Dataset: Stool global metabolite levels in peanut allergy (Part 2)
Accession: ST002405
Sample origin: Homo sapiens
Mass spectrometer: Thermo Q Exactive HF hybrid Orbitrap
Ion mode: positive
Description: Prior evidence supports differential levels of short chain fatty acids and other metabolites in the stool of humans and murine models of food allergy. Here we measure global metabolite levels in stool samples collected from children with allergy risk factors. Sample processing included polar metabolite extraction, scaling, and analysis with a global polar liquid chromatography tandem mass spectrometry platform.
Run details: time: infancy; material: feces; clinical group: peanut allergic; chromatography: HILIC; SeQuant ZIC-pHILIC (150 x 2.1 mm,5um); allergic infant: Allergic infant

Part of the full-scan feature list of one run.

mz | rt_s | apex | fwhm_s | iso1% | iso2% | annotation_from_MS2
188.1283 | 212 | 3.4e6 | 12 | 6 | - | C9H18NO3+
407.2780 | 212 | 1.8e6 | 10 | 15 | - | C24H39O5+
291.1696 | 212 | 7.6e5 | 10 | 15 | - |
426.3213 | 214 | 3.2e7 | 10 | 20 | 1 | cholic acid, C24H40O5 [M+NH4]+
231.1705 | 214 | 1.1e7 | 12 | 7 | - |
256.1756 | 214 | 4.2e6 | 8 | 4 | - | C10H22O6 [M+NH4]+
319.1655 | 214 | 2.6e6 | 8 | 8 | - | C17H23N2O4+
373.2742 | 214 | 2.2e6 | 10 | 11 | - |
355.2628 | 214 | 1.7e6 | 8 | 17 | - | C24H35O2+
407.2799 | 214 | 1.6e6 | 15 | 16 | - | C24H39O5+
239.1492 | 214 | 1.1e6 | 10 | 9 | - |
337.1763 | 214 | 8.7e5 | 12 | 12 | 10 |
187.1443 | 216 | 3.5e6 | 14 | 4 | - | N-(5-acetamidopentyl)acetamide, C9H18N2O2 [M+H]+
204.1235 | 216 | 1.4e6 | 26 | - | - | C9H18NO4+
307.1659 | 216 | 7.3e5 | 10 | 16 | - |
208.0971 | 218 | 2.4e6 | 18 | 6 | - | N-acetylphenylalanine, C11H13NO3 [M+H]+
206.0849 | 218 | 1.0e6 | 19 | - | - |
369.1181 | 220 | 2.5e6 | 20 | 8 | - | 1,3,5-trihydroxy-4-[(E)-3-(3-hydroxy-4-methoxyphenyl)prop-2-enoyl]oxycyclohexane-1-carboxylic acid, C17H20O9 [M+H]+
177.0549 | 220 | 8.9e5 | 21 | 7 | - |
173.0747 | 220 | 7.8e5 | 13 | - | - |
117.1026 | 222 | 1.7e6 | 15 | - | - |
182.0815 | 222 | 1.7e6 | 15 | 7 | - |
198.0586 | 222 | 1.1e6 | 13 | 5 | - | C9H12NO2S+
195.1230 | 223 | 1.7e6 | 18 | - | - |
229.1548 | 223 | 8.6e5 | 27 | - | - |
380.1691 | 227 | 8.6e5 | 30 | 16 | - |
114.0917 | 229 | 9.6e6 | 17 | 3 | - |
174.1126 | 229 | 9.3e6 | 24 | 5 | - |
143.1181 | 229 | 2.0e6 | 14 | 3 | - |
132.1022 | 229 | 8.3e5 | 20 | - | - |
145.0973 | 230 | 3.5e6 | 15 | 3 | - |
217.1549 | 231 | 2.4e6 | 19 | - | - |
323.1595 | 231 | 7.2e5 | 39 | 18 | - |
212.0952 | 233 | 6.1e6 | 20 | 4 | 2 |
173.1287 | 233 | 3.0e6 | 18 | 5 | - |
144.9824 | 234 | 6.9e5 | 18 | - | - |
167.9938 | 235 | 1.2e6 | 9 | 6 | - |
152.0706 | 237 | 5.5e7 | 14 | 7 | - |
100.0579 | 238 | 1.6e6 | 5 | - | - |
104.0710 | 240 | 8.9e6 | 19 | 3 | - |
100.0946 | 240 | 1.9e6 | 10 | - | - |
190.1075 | 240 | 1.2e6 | 24 | - | - |
251.1397 | 241 | 9.1e5 | 10 | 10 | - |
101.0731 | 241 | 8.0e5 | 7 | - | - |
141.1024 | 243 | 2.0e6 | 10 | - | - |
100.0571 | 244 | 1.1e6 | 4 | - | - |
251.1378 | 244 | 8.4e5 | 10 | 11 | - |
265.1173 | 244 | 7.2e5 | 36 | - | - |
426.3224 | 246 | 9.5e5 | 15 | - | - | cholic acid, C24H40O5 [M+NH4]+
100.0761 | 247 | 7.2e8 | 17 | 7 | - |
101.0732 | 248 | 1.7e6 | 15 | - | - |
199.1440 | 250 | 1.3e8 | 17 | 8 | - | C10H19N2O2+
140.0343 | 250 | 1.2e6 | 7 | - | - |
118.0864 | 250 | 8.3e5 | 6 | - | - |
141.1024 | 251 | 2.0e6 | 6 | 4 | - |
100.0939 | 253 | 3.6e6 | 6 | - | - |
100.0588 | 253 | 3.0e6 | 8 | - | - |
100.0947 | 254 | 3.1e6 | 9 | - | - |
100.0581 | 255 | 3.5e6 | 5 | - | - |
100.0943 | 256 | 4.0e6 | 11 | - | - |
141.1025 | 256 | 1.9e6 | 9 | - | - |
100.0584 | 259 | 2.1e6 | 7 | - | - |
86.0606 | 263 | 1.8e6 | 13 | - | - |
168.1134 | 263 | 9.4e5 | 27 | - | - |
118.0866 | 264 | 5.1e6 | 18 | - | - | C5H12NO2+
140.0343 | 266 | 5.1e6 | 23 | - | - |
217.1548 | 267 | 2.2e6 | 24 | 5 | - |
159.1132 | 270 | 8.5e5 | 19 | 6 | - |
88.0763 | 271 | 1.5e6 | 19 | - | - |
131.0817 | 273 | 1.5e7 | 20 | 2 | - |
170.0813 | 275 | 1.2e7 | 30 | 5 | - | C8H12NO3+
192.0689 | 275 | 8.9e6 | 29 | 3 | - |
89.0716 | 275 | 8.2e6 | 19 | 2 | - |
190.0500 | 275 | 5.8e6 | 31 | - | - |
144.0658 | 275 | 1.5e6 | 26 | 4 | - |
149.0812 | 275 | 6.6e5 | 18 | - | - |
190.1075 | 276 | 4.3e6 | 35 | 3 | 1 |
247.1078 | 276 | 2.0e6 | 28 | 6 | - | N-Acetyltryptophan, C13H14N2O3 [M+H]+
134.0814 | 276 | 1.8e6 | 22 | 3 | 4 |
265.1184 | 276 | 6.6e5 | 21 | - | - |
144.9823 | 278 | 7.4e6 | 17 | 2 | 42 |
90.0556 | 286 | 2.0e6 | 21 | 2 | - |
188.0921 | 286 | 9.3e5 | 22 | 5 | - |
114.0918 | 287 | 1.6e6 | 45 | - | - |
176.0920 | 287 | 1.4e6 | 18 | 4 | - | C7H14NO4+
151.0618 | 287 | 1.1e6 | 20 | - | - |
128.0710 | 287 | 7.6e5 | 26 | - | - |
160.0970 | 289 | 5.2e6 | 39 | 4 | - |
120.0659 | 292 | 2.2e6 | 19 | 2 | - |
154.0976 | 293 | 1.6e7 | 25 | 6 | - |
168.0657 | 299 | 7.7e6 | 19 | 4 | - |
153.0661 | 299 | 3.0e6 | 19 | 3 | - |
127.0505 | 299 | 2.9e6 | 18 | 2 | - |
246.0973 | 300 | 1.1e7 | 30 | 3 | - |
264.1078 | 300 | 1.0e7 | 30 | 4 | - | C10H18NO7+
286.0897 | 300 | 5.5e6 | 23 | 4 | - | C10H17NNaO7+
69.0455 | 300 | 3.8e6 | 15 | 3 | - |
161.0922 | 300 | 3.1e6 | 23 | - | - |
126.0553 | 300 | 1.3e6 | 37 | 2 | 4 |
228.0868 | 300 | 9.5e5 | 23 | 5 | - | C10H14NO5+
250.1287 | 300 | 7.0e5 | 14 | 6 | - |
204.0870 | 304 | 9.7e5 | 41 | 6 | - |
115.0506 | 306 | 3.4e6 | 16 | - | - |
203.1392 | 310 | 7.3e6 | 41 | 4 | - |
229.1549 | 310 | 1.9e6 | 47 | - | - |
215.1393 | 310 | 1.4e6 | 25 | 4 | - |
116.0710 | 310 | 1.1e6 | 21 | - | - |
233.1498 | 311 | 2.7e6 | 31 | 3 | - |
263.1032 | 311 | 6.9e5 | 32 | - | - |
147.0767 | 314 | 8.4e5 | 20 | - | - |
189.0761 | 314 | 8.0e5 | 22 | - | - |
222.0795 | 317 | 3.7e6 | 38 | 3 | 2 |
151.0617 | 317 | 2.0e6 | 16 | - | - |
234.1338 | 317 | 1.2e6 | 38 | 7 | - |
202.1805 | 317 | 7.0e5 | 31 | 9 | - |
252.1090 | 319 | 3.7e6 | 20 | 5 | - |
114.0554 | 319 | 1.1e6 | 31 | - | - | C5H8NO2+
180.0882 | 326 | 1.0e6 | 18 | 7 | - | C7H10N5O+
226.1188 | 326 | 8.8e5 | 33 | - | - | C10H16N3O3+
124.0145 | 329 | 6.9e5 | 13 | 8 | - |
192.0657 | 330 | 1.3e7 | 28 | 6 | - |
266.1234 | 330 | 1.2e6 | 22 | - | - | C10H20NO7+
124.0396 | 331 | 1.4e8 | 26 | 7 | - |
141.0660 | 334 | 2.0e6 | 17 | - | - |
327.1002 | 334 | 1.0e6 | 29 | 11 | 5 |
148.0971 | 334 | 6.8e5 | 21 | - | - |
146.0603 | 336 | 1.7e6 | 25 | 6 | - |
206.0813 | 339 | 9.7e6 | 21 | 5 | - |
113.0713 | 339 | 5.2e6 | 18 | 2 | - |
313.0859 | 339 | 1.7e6 | 23 | 8 | - |
231.1342 | 344 | 1.2e6 | 35 | - | - |
247.1434 | 344 | 7.7e5 | 6 | - | - |
184.1083 | 349 | 6.0e6 | 22 | 4 | - | C8H14N3O2+
88.0763 | 350 | 3.8e6 | 36 | 2 | - |
113.0350 | 350 | 3.1e6 | 15 | - | - |
190.1075 | 352 | 1.8e7 | 32 | 6 | - |
227.0664 | 352 | 7.0e5 | 20 | 7 | - |
247.1443 | 353 | 1.6e6 | 15 | 7 | - | Hypaphorine, C14H19N2O2 [M]+
116.0710 | 355 | 1.0e7 | 19 | 2 | - |
266.1235 | 355 | 1.7e6 | 24 | 7 | - |
208.0642 | 355 | 9.4e5 | 24 | - | - |
224.0920 | 355 | 7.5e5 | 25 | - | - |
175.0605 | 355 | 7.4e5 | 16 | - | - |
189.1235 | 356 | 6.8e6 | 37 | 4 | - |
264.1441 | 357 | 1.1e6 | 28 | 7 | - |
167.0565 | 358 | 4.9e6 | 16 | 4 | - |
236.1130 | 358 | 1.9e6 | 18 | 5 | - |
210.0976 | 358 | 9.5e5 | 16 | 4 | - |
134.0813 | 360 | 6.6e6 | 19 | 2 | - |
204.0870 | 360 | 6.8e5 | 25 | - | - |
203.1028 | 364 | 7.7e6 | 27 | - | - |
158.0814 | 364 | 4.7e6 | 36 | 4 | - |
218.1028 | 364 | 1.8e6 | 25 | 8 | - | C9H16NO5+
154.0502 | 364 | 7.1e5 | 24 | - | - |
160.0969 | 366 | 1.3e7 | 29 | - | - |
188.0919 | 366 | 8.9e6 | 39 | 5 | - |
100.0762 | 366 | 8.5e6 | 32 | 2 | - |
268.1041 | 366 | 2.4e6 | 16 | 5 | - | C10H14N5O4+
234.1338 | 366 | 2.1e6 | 25 | 7 | - |
231.0843 | 366 | 1.1e6 | 25 | 5 | - |
209.1023 | 366 | 1.0e6 | 22 | - | - |
187.0827 | 372 | 7.8e6 | 16 | - | - |
206.1025 | 372 | 4.1e6 | 24 | 4 | - |
170.0814 | 372 | 2.6e6 | 39 | - | - | C8H12NO3+
257.1130 | 372 | 2.4e6 | 19 | 6 | - | C11H17N2O5+
312.1301 | 372 | 1.0e6 | 20 | 9 | - |
202.1075 | 372 | 8.3e5 | 18 | - | - |
264.1448 | 372 | 6.6e5 | 13 | 14 | - |
260.1601 | 373 | 1.1e6 | 25 | - | - | C11H22N3O4+
372.1269 | 375 | 6.6e5 | 22 | 17 | - |
374.1442 | 376 | 4.9e6 | 18 | 7 | 1 | C16H24NO9+
167.0453 | 376 | 4.5e6 | 21 | 4 | 3 |
219.1344 | 376 | 1.7e6 | 46 | - | - |
217.1185 | 377 | 1.8e7 | 26 | 5 | - |
220.1180 | 380 | 1.4e8 | 28 | 10 | - |
202.1078 | 380 | 7.6e5 | 10 | 9 | - |
162.1125 | 381 | 3.5e7 | 26 | 5 | - |
242.0999 | 381 | 1.4e7 | 28 | 3 | - |
174.0763 | 381 | 3.3e6 | 20 | 4 | 19 |
150.1128 | 381 | 9.9e5 | 13 | - | - |
266.1241 | 381 | 9.8e5 | 18 | 8 | 10 |
215.1393 | 381 | 9.0e5 | 53 | - | - |
260.1610 | 382 | 9.9e5 | 12 | 12 | - | C11H22N3O4+
355.1707 | 384 | 9.7e5 | 13 | 13 | - |
136.0619 | 386 | 1.9e8 | 21 | 6 | - |
137.0591 | 386 | 2.6e6 | 18 | 5 | - |
136.0904 | 388 | 8.9e5 | 11 | - | - |
176.0918 | 389 | 2.1e7 | 27 | 4 | - |
149.0812 | 389 | 8.7e5 | 19 | - | - |
136.0910 | 389 | 7.6e5 | 17 | 7 | - |
212.1029 | 391 | 6.0e6 | 24 | 4 | 1 |
148.0969 | 391 | 4.4e6 | 17 | 3 | - |
131.0706 | 391 | 1.1e6 | 14 | - | - |
136.0340 | 391 | 7.3e5 | 11 | - | - |
113.0601 | 393 | 1.2e6 | 19 | - | - |
137.0459 | 395 | 5.2e6 | 18 | 3 | 2 |
132.0657 | 396 | 8.2e6 | 24 | - | - |
90.0556 | 396 | 1.2e6 | 22 | - | - |
174.1127 | 398 | 3.0e6 | 9 | 4 | - |
166.0726 | 399 | 4.9e7 | 20 | 5 | - |
